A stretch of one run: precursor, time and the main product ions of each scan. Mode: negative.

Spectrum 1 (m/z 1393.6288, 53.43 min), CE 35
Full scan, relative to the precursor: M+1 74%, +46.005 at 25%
strong (>30%): 1188.569 1206.554 1248.535 1290.505 1334.558 1352.589 1376.466
medium (5-30%): 818.405 836.549 877.506 878.525 968.527 992.465 1010.549 1026.579 1034.399 1044.551 1170.559 1187.799 1205.610 1230.520 1231.610 1232.602 1247.764 1249.607 1335.661 1351.920 1353.719

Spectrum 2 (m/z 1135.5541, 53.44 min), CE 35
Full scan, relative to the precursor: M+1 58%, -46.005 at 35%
strong (>30%): 827.015 973.566 1074.514 1114.657 1115.439 1117.678
medium (5-30%): 989.252 1085.572

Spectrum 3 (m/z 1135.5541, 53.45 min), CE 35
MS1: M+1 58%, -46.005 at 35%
strong (>30%): 395.803 428.059 581.290 974.552 1093.689 1118.510
medium (5-30%): 507.928 871.235 973.632 1027.705 1092.869 1103.982 1104.643 1105.722

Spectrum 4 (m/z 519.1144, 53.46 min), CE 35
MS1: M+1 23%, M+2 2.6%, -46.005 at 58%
strong (>30%): 473.193 474.192
medium (5-30%): 269.021
weak (<5%): 270.151

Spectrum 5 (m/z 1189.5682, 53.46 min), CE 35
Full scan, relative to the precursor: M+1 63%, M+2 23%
strong (>30%): 1129.584 1147.571
medium (5-30%): 749.511 763.443 881.520 925.580 967.497 1009.542 1025.538 1043.527
weak (<5%): 605.453 719.522 835.314 871.561 899.447 907.470 949.542 1061.694

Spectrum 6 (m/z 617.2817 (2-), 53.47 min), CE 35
strong (>30%): 573.316 594.304 1189.547
medium (5-30%): 564.290 1129.487

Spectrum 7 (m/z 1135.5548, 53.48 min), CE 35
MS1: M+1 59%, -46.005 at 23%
strong (>30%): 392.764 973.475 1060.403 1075.371 1093.622 1102.668 1113.896 1114.696 1116.659 1118.693
medium (5-30%): 766.394 942.485 989.683 1016.384 1104.579 1115.957

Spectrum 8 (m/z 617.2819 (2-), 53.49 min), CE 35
strong (>30%): 573.292 594.250 1189.538
medium (5-30%): 564.337 1129.615

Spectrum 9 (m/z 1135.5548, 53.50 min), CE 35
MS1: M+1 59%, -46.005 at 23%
strong (>30%): 1093.477
medium (5-30%): 706.400 869.620 913.337 973.696 1077.646 1090.827 1119.702 1121.596
weak (<5%): 695.634 699.559 795.658 975.666 1004.795 1010.367

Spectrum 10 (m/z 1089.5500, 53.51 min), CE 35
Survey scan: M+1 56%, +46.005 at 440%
strong (>30%): 657.567 729.437 747.506 927.491 1071.444
medium (5-30%): 437.451 589.414 765.688 865.513 883.613 909.739 1027.515 1045.589
weak (<5%): 557.561 685.414

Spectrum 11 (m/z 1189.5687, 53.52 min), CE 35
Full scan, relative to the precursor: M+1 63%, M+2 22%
strong (>30%): 1129.493 1147.527
medium (5-30%): 763.334 863.712 881.672 925.512 967.513 1009.577 1025.615 1043.578 1061.549
weak (<5%): 605.526 719.667 749.611

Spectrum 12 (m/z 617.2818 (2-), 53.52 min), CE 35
strong (>30%): 573.330 594.240 1189.601
medium (5-30%): 564.273 1129.566

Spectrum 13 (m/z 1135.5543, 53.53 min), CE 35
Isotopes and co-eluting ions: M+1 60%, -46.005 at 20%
strong (>30%): 913.538 1093.423
medium (5-30%): 869.496 1119.517
weak (<5%): 621.253 695.551 750.341 849.630 895.584 934.611 941.186 968.317 1062.630 1089.713

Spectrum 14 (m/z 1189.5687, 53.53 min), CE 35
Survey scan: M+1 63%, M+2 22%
strong (>30%): 1129.539 1130.654 1147.639 1148.651
medium (5-30%): 749.454 763.655 871.563 881.419 925.492 926.623 967.500 968.608 1009.383 1025.488 1026.530 1043.522 1044.678 1061.573
weak (<5%): 587.308 605.331 719.575 882.582 907.697 985.580 1010.580 1085.673

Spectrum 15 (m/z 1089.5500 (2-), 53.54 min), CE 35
strong (>30%): 657.606 729.507 747.454 927.602 1027.535 1071.479
medium (5-30%): 589.444 728.898 765.620 865.508 909.424
weak (<5%): 587.519 673.448 711.779 851.508 1045.543

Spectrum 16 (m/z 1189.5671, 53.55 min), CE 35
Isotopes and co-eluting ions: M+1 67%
strong (>30%): 1129.539 1147.529 1148.531
medium (5-30%): 763.464 881.474 925.365 926.516 967.484 968.477 1009.522 1010.574 1025.521 1026.545 1043.563 1044.442 1130.620
weak (<5%): 719.445 863.496 882.398 907.424 1061.626 1085.431 1086.502

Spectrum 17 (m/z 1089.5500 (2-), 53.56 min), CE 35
strong (>30%): 657.561 729.434 747.565 927.604 1027.558 1071.516
medium (5-30%): 437.332 589.313 765.377 865.513 909.312 1993.603 1998.134
weak (<5%): 569.468 703.581 1981.402

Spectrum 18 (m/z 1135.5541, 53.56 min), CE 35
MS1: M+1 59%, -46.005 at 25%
strong (>30%): 913.447 1093.371 1119.386
medium (5-30%): 688.599 750.195 869.593 1004.475 1015.413 1075.442
weak (<5%): 450.356 534.419 706.392 733.336 828.383 962.637 987.513 1061.621

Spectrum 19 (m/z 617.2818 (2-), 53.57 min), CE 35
strong (>30%): 573.318 594.322 1189.537
medium (5-30%): 564.220 573.951 1129.583 1190.556

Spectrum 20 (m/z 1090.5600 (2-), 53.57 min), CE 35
strong (>30%): 657.610 658.638 729.427 747.503 748.497 927.511 1027.401 1028.498 1071.440 1072.558
medium (5-30%): 588.740 589.680 590.614 730.374 765.499 766.549 865.467 866.416 883.628 909.572 910.770 928.625
weak (<5%): 437.399 438.523 481.243 572.209 1046.474

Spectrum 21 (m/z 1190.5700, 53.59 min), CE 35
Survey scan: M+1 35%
strong (>30%): 1129.480 1147.541 1148.582
medium (5-30%): 763.517 881.529 882.460 925.525 926.504 949.493 967.481 968.580 1009.521 1025.491 1026.456 1043.482 1044.607 1061.558 1130.585
weak (<5%): 473.351 587.322 719.464 749.628 863.465 871.501 899.589 907.463 1010.556 1085.486

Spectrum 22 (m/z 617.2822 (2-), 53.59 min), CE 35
strong (>30%): 573.292 594.334 1189.553
medium (5-30%): 564.222 573.990 1129.532 1190.611
weak (<5%): 1069.494 1130.647

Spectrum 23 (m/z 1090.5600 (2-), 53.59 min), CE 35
strong (>30%): 657.485 729.324 747.508 927.552 1027.471 1071.430 1072.452
medium (5-30%): 481.145 589.464 658.482 730.488 748.462 765.516 865.583 866.680 883.390 909.509 910.635 928.552 1028.480 1045.442 1948.156
weak (<5%): 437.475 569.641 590.553 686.394

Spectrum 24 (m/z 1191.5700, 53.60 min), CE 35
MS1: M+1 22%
strong (>30%): 1130.608 1148.536 1149.513
medium (5-30%): 720.590 764.454 882.551 926.486 968.400 1010.534 1026.670 1044.450 1045.610 1129.621 1131.600 1147.433
weak (<5%): 719.503 881.673 908.475 969.571 1009.716 1043.448 1062.632

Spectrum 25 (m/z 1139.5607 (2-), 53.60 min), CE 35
strong (>30%): 1089.526 1189.502
weak (<5%): 1090.557 1095.325

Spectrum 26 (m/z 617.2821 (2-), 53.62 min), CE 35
strong (>30%): 573.400 594.303 1189.581
medium (5-30%): 564.433 1129.537 1190.535

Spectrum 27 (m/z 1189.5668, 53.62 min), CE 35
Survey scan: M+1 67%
strong (>30%): 1130.618 1148.606 1149.625
medium (5-30%): 882.603 926.505 968.536 969.609 1010.466 1011.506 1026.408 1044.524 1045.491 1062.514 1131.546 1147.737
weak (<5%): 720.558 764.448 872.919 881.484 925.560 927.548 950.429 967.381 1027.786 1063.675 1086.398 1129.583

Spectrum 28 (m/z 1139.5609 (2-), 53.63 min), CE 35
strong (>30%): 1089.478 1189.581
medium (5-30%): 1095.502
weak (<5%): 1090.342

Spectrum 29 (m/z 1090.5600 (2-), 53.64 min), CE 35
strong (>30%): 657.521 658.586 729.333 747.497 927.487 1027.441 1071.441 1072.549
medium (5-30%): 437.445 569.430 589.473 590.452 730.493 748.481 765.536 865.356 866.521 909.681 928.540 1028.608
weak (<5%): 766.618 883.669

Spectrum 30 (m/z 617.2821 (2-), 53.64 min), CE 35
strong (>30%): 573.471 594.375 1189.577 1190.564
medium (5-30%): 564.490 1129.525
weak (<5%): 1130.650

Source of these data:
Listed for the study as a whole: food metagenome, blank sample
Acquired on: LTQ-FT (Thermo Fisher Scientific)
Sample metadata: organism: food metagenome; food: Tofu
Project: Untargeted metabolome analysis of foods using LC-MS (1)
